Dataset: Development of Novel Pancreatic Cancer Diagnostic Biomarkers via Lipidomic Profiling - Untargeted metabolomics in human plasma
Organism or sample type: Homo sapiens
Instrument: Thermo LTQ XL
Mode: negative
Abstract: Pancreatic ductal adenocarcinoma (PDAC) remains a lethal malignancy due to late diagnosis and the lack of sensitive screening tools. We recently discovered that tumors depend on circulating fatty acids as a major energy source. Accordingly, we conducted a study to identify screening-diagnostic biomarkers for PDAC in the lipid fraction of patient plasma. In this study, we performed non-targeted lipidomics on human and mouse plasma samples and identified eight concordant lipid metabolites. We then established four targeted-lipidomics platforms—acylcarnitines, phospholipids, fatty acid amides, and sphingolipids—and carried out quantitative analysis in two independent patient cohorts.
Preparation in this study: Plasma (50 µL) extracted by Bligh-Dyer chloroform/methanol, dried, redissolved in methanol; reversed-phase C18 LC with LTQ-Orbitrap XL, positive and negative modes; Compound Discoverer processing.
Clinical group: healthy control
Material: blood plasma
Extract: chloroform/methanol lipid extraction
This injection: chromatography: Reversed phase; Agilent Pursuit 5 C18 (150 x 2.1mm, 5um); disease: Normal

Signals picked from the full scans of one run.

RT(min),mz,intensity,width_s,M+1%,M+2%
1.24,113.0,3.2e6,8,-,-
1.24,179.1,2.2e6,11,-,-
1.24,181.0,6.1e5,6,-,-
1.24,249.0,4.9e5,5,-,-
1.24,91.0,1.5e6,11,-,-
1.24,209.1,5.6e5,10,-,-
1.24,157.0,3.8e5,7,-,-
1.28,89.0,6.2e5,9,-,-
1.28,269.0,4.5e5,9,-,-
1.28,147.0,3.3e5,4,-,-
1.31,167.0,3.3e5,8,-,-
1.34,210.8,3.0e5,12,-,-
1.34,270.8,2.0e5,4,-,-
1.34,266.8,2.0e5,4,-,-
1.35,150.9,5.6e5,15,-,-
1.35,152.9,5.4e5,14,-,-
1.35,108.9,1.6e5,3,-,-
1.36,367.2,1.7e6,3,19,-
1.36,129.1,5.7e5,5,-,-
1.40,162.8,8.9e5,23,-,-
1.40,160.8,8.9e5,24,-,-
1.45,369.2,9.6e5,8,-,-
1.45,197.8,7.1e5,22,-,-
1.45,199.8,3.7e5,19,-,-
1.45,164.8,3.0e5,23,-,-
1.46,195.8,5.1e5,21,-,-
1.46,336.2,1.7e5,3,-,-
1.59,278.2,2.1e5,5,-,-
1.61,242.2,5.1e5,7,-,-
1.71,410.2,4.1e6,22,-,-
1.71,413.2,2.7e5,20,-,-
1.75,420.2,4.4e6,11,24,-
1.75,412.2,1.3e6,22,-,-
1.75,411.2,9.3e5,21,-,-
1.77,374.2,5.9e5,11,-,-
1.81,239.1,4.5e5,8,-,-
1.85,199.8,2.3e5,25,-,-
1.85,164.8,2.3e5,20,-,-
1.85,344.0,1.6e5,63,-,-
1.92,154.9,1.5e5,38,-,-
2.05,293.2,2.9e6,9,17,-
2.05,329.2,1.3e6,9,17,29
2.05,351.1,3.3e5,9,-,-
2.08,236.1,1.4e5,4,-,-
2.09,191.1,5.2e5,9,-,-
2.09,239.1,1.3e5,4,-,-
2.14,164.9,1.4e5,24,-,-
2.27,164.9,1.9e5,50,-,-
2.33,255.8,2.1e5,24,-,-
2.33,257.8,1.9e5,25,-,-
2.33,221.8,1.0e5,23,-,-
2.34,219.8,1.7e5,24,-,-
2.34,187.1,1.2e5,10,-,-
2.43,213.1,7.5e4,3,-,-
2.47,267.1,2.0e5,6,-,-
2.49,91.0,6.0e5,6,-,-
2.57,232.9,5.7e4,7,-,-
2.65,265.1,4.5e5,8,-,-
2.66,297.2,8.7e4,9,-,-
2.69,233.1,2.7e5,4,-,-
2.69,420.2,5.7e4,4,-,-
2.75,113.0,1.3e6,76,-,-
2.75,91.0,1.2e6,2,-,-
2.75,175.0,2.9e5,54,-,-
2.75,170.9,1.7e5,41,-,-
2.75,105.0,1.7e5,54,-,-
2.75,213.0,1.5e5,50,-,-
2.75,141.0,1.2e5,34,-,-
2.75,201.1,9.9e4,34,-,-
2.75,187.1,9.7e4,38,-,-
2.81,215.2,1.3e5,15,-,-
2.84,239.2,1.2e5,4,-,-
2.91,181.0,2.0e5,26,-,-
2.91,242.9,8.9e4,30,-,-
2.94,239.1,5.7e5,7,-,-
2.94,321.2,1.8e5,6,-,-
2.99,311.2,3.7e5,10,-,-
3.11,91.0,7.3e5,3,-,-
3.11,459.3,4.1e5,5,-,-
3.11,454.3,3.8e5,4,-,-
3.11,449.3,3.3e5,7,-,-
3.12,391.3,8.2e6,5,26,3
3.12,427.3,2.8e6,4,25,-
3.12,429.3,8.3e5,4,23,-
3.22,293.2,4.2e5,7,-,-
3.22,325.2,3.8e5,10,-,-
3.22,241.2,2.1e5,6,-,-
3.22,243.2,1.4e5,31,-,-
3.22,105.0,9.3e4,21,-,-
3.22,164.9,7.2e4,8,-,-
3.22,295.2,7.1e4,3,-,-
3.26,250.1,9.9e5,6,14,-
3.27,243.1,1.2e5,5,-,-
3.36,313.1,4.1e5,5,-,-
3.36,181.0,1.4e5,32,-,-
3.36,277.2,1.2e5,4,-,-
3.37,323.2,5.3e5,5,-,-
3.37,315.1,1.6e5,5,-,-
3.37,243.2,1.5e5,6,-,-
3.37,249.0,8.3e4,28,-,-
3.38,229.2,1.3e5,84,-,-
3.38,267.2,8.8e4,3,-,-
3.41,339.2,3.6e5,9,-,-
3.41,297.2,1.3e5,10,-,-
3.48,243.2,1.8e5,5,-,-
3.48,321.2,6.8e4,4,-,-
3.51,243.2,2.3e5,7,-,-
3.51,257.2,2.1e5,50,-,-
3.51,313.2,5.0e4,4,-,-
3.55,512.3,3.6e5,5,27,-
3.55,187.1,9.4e4,26,-,-
3.55,502.3,8.4e4,3,-,-
3.55,586.3,8.4e4,4,-,-
3.55,145.1,5.4e4,12,-,-
3.59,562.3,5.7e4,3,-,-
3.65,321.2,1.7e5,5,-,-
3.69,378.2,1.5e5,5,-,-
3.70,473.3,2.4e6,5,29,4
3.70,538.3,3.2e5,5,29,-
3.70,269.2,1.0e5,8,-,-
3.77,249.1,3.2e5,4,-,-
3.77,285.2,2.9e5,33,-,-
3.77,271.2,2.5e5,44,-,-
3.77,173.1,1.8e5,92,-,-
3.77,476.3,1.3e5,3,-,-
3.77,187.1,1.2e5,26,-,-
3.77,201.1,9.8e4,51,-,-
3.79,612.3,1.3e5,3,-,-
3.81,588.3,2.4e5,5,-,-
3.81,524.3,2.2e5,5,-,-
3.83,500.3,2.4e5,5,-,-
3.85,295.2,1.1e5,5,-,-
3.87,564.3,1.4e6,5,30,6
3.87,554.3,1.1e5,5,-,-
3.88,476.3,4.7e5,4,24,-
3.90,215.2,7.0e4,11,-,-
3.95,379.2,2.4e5,4,-,-
3.96,369.2,1.1e5,3,-,-
3.96,452.3,9.0e4,2,-,-
4.02,590.3,8.5e4,2,-,-
4.03,566.3,9.3e4,3,-,-
4.04,530.3,1.5e5,13,-,-
4.07,480.3,4.2e4,3,-,-
4.07,531.3,3.6e4,2,-,-
4.08,540.3,3.1e6,6,27,5
4.08,452.3,2.7e5,5,23,-
4.12,339.2,1.6e5,5,-,-
4.12,159.1,6.1e4,12,-,-
4.14,313.3,2.7e5,5,-,-
4.15,566.3,1.3e6,4,29,-
4.15,297.2,3.6e5,4,-,-
4.15,478.3,2.6e5,4,-,-
4.15,556.3,1.1e5,2,-,-
4.15,229.2,1.0e5,21,-,-
4.15,201.1,1.0e5,16,-,-
4.15,145.1,8.9e4,5,-,-
4.19,301.2,1.5e5,4,-,-
4.21,271.2,1.3e6,3,17,-
4.21,257.2,1.0e5,22,-,-
4.21,325.3,8.8e4,17,-,-
4.22,311.3,8.4e4,18,-,-
4.22,353.3,6.5e4,10,-,-
4.23,277.2,8.8e4,2,-,-
4.27,436.3,1.4e5,3,-,-
4.28,187.1,9.0e4,10,-,-
4.29,524.3,1.2e5,3,-,-
4.29,215.2,6.4e4,10,-,-
4.33,554.3,8.4e4,4,-,-
4.33,103.0,8.2e4,15,-,-
4.34,465.3,1.2e5,8,-,-
4.39,365.2,2.0e5,4,-,-
4.40,327.2,1.3e6,5,25,-
4.40,363.2,6.4e5,4,23,-
4.40,395.2,1.0e5,3,-,-
4.41,735.6,6.5e4,3,-,-
4.45,303.2,4.8e5,4,21,-
4.46,659.5,1.6e5,7,-,-
4.46,479.4,1.5e5,7,-,-
4.46,339.3,1.2e5,11,-,-
4.47,341.3,2.1e5,16,-,-
4.49,349.3,1.3e6,3,19,-
4.49,113.0,5.8e5,20,-,-
4.49,351.3,4.0e5,3,-,-
4.49,391.3,1.5e5,2,-,-
4.49,181.0,1.2e5,5,-,-
4.50,359.3,3.4e5,4,-,-
4.51,299.3,3.8e5,5,-,-
4.52,279.2,9.0e5,3,19,-
4.52,341.3,4.6e5,8,23,-
4.52,327.3,4.4e5,8,-,-
4.52,313.3,3.8e5,24,-,-
4.52,325.3,1.2e5,2,-,-
4.52,367.3,9.4e4,3,-,-
4.53,271.2,9.4e4,17,-,-
4.54,480.3,2.7e5,4,-,-
4.54,329.2,1.0e5,2,-,-
4.55,568.4,1.1e6,5,29,-
4.56,558.3,7.8e4,2,-,-
4.57,250.1,7.6e4,4,-,-
4.58,187.1,1.0e5,11,-,-
